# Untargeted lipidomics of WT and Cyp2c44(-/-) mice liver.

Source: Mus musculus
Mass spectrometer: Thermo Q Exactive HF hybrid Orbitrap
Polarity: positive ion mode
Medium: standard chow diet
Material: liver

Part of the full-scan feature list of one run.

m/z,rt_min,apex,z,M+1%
265.143,1.59,2.1e6,-,-
403.172,1.59,1.8e6,-,-
341.136,1.59,1.7e6,-,-
515.283,1.59,1.4e6,-,-
424.254,1.59,1.2e6,-,-
445.241,1.59,1.2e6,-,-
431.263,1.59,1.0e6,-,-
395.146,1.59,1.0e6,-,-
473.235,1.59,1.0e6,-,-
406.243,1.60,9.4e6,1,23
273.169,1.60,6.1e6,1,18
388.196,1.60,5.2e6,-,-
404.191,1.60,2.4e6,-,-
430.206,1.60,1.8e6,-,-
235.133,1.60,1.8e6,-,-
540.302,1.60,1.5e6,-,-
375.201,1.60,1.4e6,-,-
373.205,1.60,1.2e6,-,-
331.211,1.62,1.8e6,-,-
256.162,1.62,1.3e6,-,-
234.170,1.62,1.3e6,-,-
536.270,1.62,1.2e6,-,-
482.259,1.63,3.1e6,-,-
474.233,1.63,1.8e6,-,-
413.157,1.63,1.7e6,-,-
466.264,1.64,6.7e6,1,30
450.233,1.64,4.2e6,1,33
284.186,1.64,2.4e6,-,-
284.149,1.64,1.9e6,-,-
501.267,1.64,1.5e6,-,-
459.258,1.64,1.3e6,-,-
299.185,1.65,8.3e6,-,-
432.222,1.65,5.2e6,1,21
422.238,1.65,4.6e6,1,38
272.186,1.65,4.3e6,-,-
402.212,1.65,4.3e6,1,22
383.205,1.65,4.0e6,-,-
455.225,1.65,3.7e6,1,28
248.185,1.65,3.4e6,-,-
342.190,1.65,3.2e6,-,-
371.206,1.65,2.9e6,-,-
444.222,1.65,2.5e6,-,-
427.230,1.65,2.4e6,-,-
425.215,1.65,2.3e6,-,-
423.199,1.65,1.8e6,-,-
483.256,1.65,1.7e6,-,-
484.274,1.65,1.7e6,-,-
469.241,1.65,1.6e6,-,-
361.222,1.65,1.5e6,-,-
471.198,1.65,1.5e6,-,-
485.273,1.65,1.4e6,-,-
511.251,1.65,1.4e6,-,-
470.259,1.65,1.2e6,-,-
555.278,1.65,9.2e5,-,-
388.232,1.67,9.5e6,1,22
316.212,1.67,9.0e6,1,16
213.148,1.67,6.7e6,-,-
297.170,1.67,5.5e6,-,-
464.248,1.67,5.3e6,1,27
386.216,1.67,4.4e6,-,-
446.274,1.67,4.0e6,-,-
251.164,1.67,3.9e6,-,-
339.180,1.67,3.2e6,-,-
433.243,1.67,3.0e6,-,-
415.232,1.67,3.0e6,-,-
309.169,1.67,3.0e6,-,-
397.221,1.67,2.9e6,-,-
414.211,1.67,2.1e6,-,-
441.209,1.67,2.0e6,-,-
528.300,1.67,2.0e6,-,-
488.249,1.67,2.0e6,-,-
437.215,1.67,1.8e6,-,-
267.099,1.67,1.8e6,-,-
499.251,1.67,1.7e6,-,-
468.280,1.67,1.7e6,-,-
452.286,1.67,1.6e6,-,-
321.168,1.67,1.3e6,-,-
421.223,1.67,1.3e6,-,-
529.261,1.67,1.1e6,-,-
569.294,1.67,1.1e6,-,-
481.279,1.67,1.1e6,-,-
557.294,1.67,1.1e6,-,-
383.146,1.67,1.0e6,-,-
558.292,1.67,1.0e6,-,-
541.299,1.67,9.8e5,-,-
571.310,1.67,9.7e5,-,-
544.275,1.67,9.6e5,-,-
594.313,1.67,8.9e5,-,-
283.154,1.68,8.5e6,1,16
267.159,1.68,6.9e6,1,20
410.238,1.68,6.1e6,1,32
446.238,1.68,5.6e6,-,-
356.206,1.68,5.1e6,-,-
490.264,1.68,4.6e6,1,26
396.222,1.68,4.4e6,-,-
406.207,1.68,4.2e6,-,-
274.201,1.68,3.5e6,-,-
508.275,1.68,3.4e6,1,34
287.185,1.68,3.0e6,-,-
513.266,1.68,2.6e6,1,36
225.148,1.68,2.6e6,-,-
524.306,1.68,2.6e6,-,-
441.247,1.68,2.5e6,-,-
472.253,1.68,2.4e6,-,-
502.264,1.68,2.4e6,-,-
458.238,1.68,2.1e6,-,-
516.280,1.68,2.1e6,-,-
305.159,1.68,2.0e6,-,-
417.231,1.68,1.7e6,-,-
532.275,1.68,1.7e6,-,-
480.244,1.68,1.6e6,-,-
481.241,1.68,1.6e6,-,-
410.253,1.68,1.6e6,-,-
495.256,1.68,1.5e6,-,-
345.227,1.68,1.5e6,-,-
550.287,1.68,1.3e6,-,-
562.286,1.68,1.3e6,-,-
385.162,1.68,1.2e6,-,-
596.328,1.68,1.1e6,-,-
500.250,1.68,1.1e6,-,-
527.283,1.68,1.1e6,-,-
539.282,1.68,1.1e6,-,-
392.264,1.68,1.1e6,-,-
394.244,1.69,5.9e6,1,23
418.279,1.69,4.9e6,1,26
359.206,1.69,4.2e6,-,-
508.311,1.69,2.8e6,-,-
438.233,1.69,2.6e6,-,-
491.284,1.69,2.2e6,-,-
373.186,1.69,1.9e6,-,-
279.159,1.69,1.9e6,-,-
526.285,1.69,1.7e6,-,-
435.258,1.69,1.6e6,-,-
398.215,1.69,1.4e6,-,-
538.286,1.69,1.3e6,-,-
477.269,1.69,1.0e6,-,-
384.200,1.69,1.0e6,-,-
269.175,1.71,7.2e6,1,17
301.164,1.71,5.7e6,-,-
286.201,1.71,4.6e6,-,-
428.263,1.71,2.3e6,-,-
260.185,1.71,2.2e6,-,-
580.333,1.71,1.9e6,-,-
512.306,1.71,1.8e6,-,-
421.243,1.71,1.6e6,-,-
576.302,1.71,1.5e6,-,-
475.272,1.71,1.4e6,-,-
634.344,1.71,1.2e6,-,-
582.313,1.71,1.0e6,-,-
454.264,1.72,9.1e6,1,29
289.164,1.72,6.4e6,-,-
420.223,1.72,4.7e6,-,-
230.175,1.72,4.4e6,-,-
438.269,1.72,4.2e6,-,-
460.253,1.72,4.2e6,1,23
292.212,1.72,3.6e6,-,-
345.191,1.72,2.6e6,-,-
534.290,1.72,2.4e6,-,-
353.195,1.72,2.2e6,-,-
300.253,1.72,1.9e6,-,-
549.328,1.72,1.1e6,-,-
298.173,1.72,9.4e5,-,-
344.206,1.74,8.7e6,1,18
452.249,1.74,7.9e6,-,-
285.170,1.74,7.6e6,1,16
416.227,1.74,6.8e6,-,-
430.243,1.74,5.8e6,-,-
374.253,1.74,5.6e6,1,24
311.185,1.74,5.4e6,-,-
504.280,1.74,4.4e6,1,28
328.212,1.74,4.4e6,-,-
417.248,1.74,4.0e6,-,-
522.290,1.74,3.7e6,1,34
444.258,1.74,3.5e6,-,-
478.264,1.74,3.5e6,1,34
399.237,1.74,3.1e6,-,-
355.211,1.74,2.8e6,-,-
562.322,1.74,2.8e6,-,-
357.227,1.74,2.2e6,-,-
536.306,1.74,2.1e6,-,-
479.284,1.74,1.8e6,-,-
568.333,1.74,1.7e6,-,-
243.159,1.74,1.7e6,-,-
473.274,1.74,1.6e6,-,-
419.263,1.74,1.5e6,-,-
447.241,1.74,1.3e6,-,-
308.207,1.74,1.3e6,-,-
312.180,1.74,1.2e6,-,-
496.311,1.74,1.1e6,-,-
499.289,1.74,1.1e6,-,-
594.349,1.74,9.2e5,-,-
364.196,1.75,8.0e6,-,-
246.243,1.75,4.7e6,-,-
239.164,1.75,3.4e6,-,-
486.269,1.75,2.6e6,-,-
520.311,1.75,2.3e6,-,-
428.227,1.75,2.3e6,-,-
293.174,1.75,2.2e6,-,-
405.248,1.75,1.5e6,-,-
590.317,1.75,1.2e6,-,-
